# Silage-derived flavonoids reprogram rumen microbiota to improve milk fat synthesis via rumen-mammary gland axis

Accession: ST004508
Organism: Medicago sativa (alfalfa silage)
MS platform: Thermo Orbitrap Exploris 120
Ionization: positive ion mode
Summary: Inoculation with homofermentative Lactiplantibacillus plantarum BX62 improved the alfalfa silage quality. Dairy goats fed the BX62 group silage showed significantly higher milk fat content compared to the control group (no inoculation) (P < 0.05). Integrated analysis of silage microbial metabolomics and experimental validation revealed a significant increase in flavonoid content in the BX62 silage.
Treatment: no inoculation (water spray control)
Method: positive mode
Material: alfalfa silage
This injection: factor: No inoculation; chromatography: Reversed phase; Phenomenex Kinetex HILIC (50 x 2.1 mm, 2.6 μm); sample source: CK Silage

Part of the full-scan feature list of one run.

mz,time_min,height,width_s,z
128.1432,5.34,1.7e6,10,-
448.3780,5.34,1.4e6,3,-
721.3964,5.34,1.3e6,3,-
579.2601,5.34,1.3e6,2,-
287.0545,5.34,1.3e6,4,-
370.3311,5.34,1.2e6,3,-
560.5040,5.35,8.0e6,7,1
682.2206,5.35,6.4e6,3,1
445.3676,5.35,6.0e6,4,1
631.3284,5.35,4.6e6,3,1
425.3416,5.35,4.5e6,3,1
580.4729,5.35,4.0e6,3,1
735.4117,5.35,3.7e6,3,1
586.5195,5.35,3.2e6,8,-
301.0706,5.35,3.1e6,3,-
556.4942,5.35,3.0e6,3,-
435.3470,5.35,2.4e6,3,-
447.3838,5.35,2.4e6,3,-
354.3001,5.35,2.3e6,3,-
603.4983,5.35,2.3e6,3,1
354.3364,5.35,2.1e6,3,-
130.0861,5.35,1.9e6,4,-
650.5722,5.35,1.8e6,4,1
601.4254,5.35,1.7e6,8,1
763.4054,5.35,1.7e6,3,1
919.5580,5.35,1.6e6,4,1
543.4426,5.35,1.6e6,3,-
104.1068,5.35,1.6e6,3,-
556.4719,5.35,1.6e6,2,-
714.6392,5.35,1.4e6,1,-
449.3623,5.35,1.4e6,4,-
593.5162,5.35,1.4e6,2,-
393.2998,5.35,1.3e6,2,-
104.0704,5.35,1.3e6,10,-
608.5610,5.35,1.3e6,8,-
621.5093,5.35,1.2e6,4,-
342.2999,5.35,1.2e6,2,-
331.0811,5.36,7.1e6,3,1
587.5021,5.36,6.9e6,3,1
349.2736,5.36,6.4e6,4,1
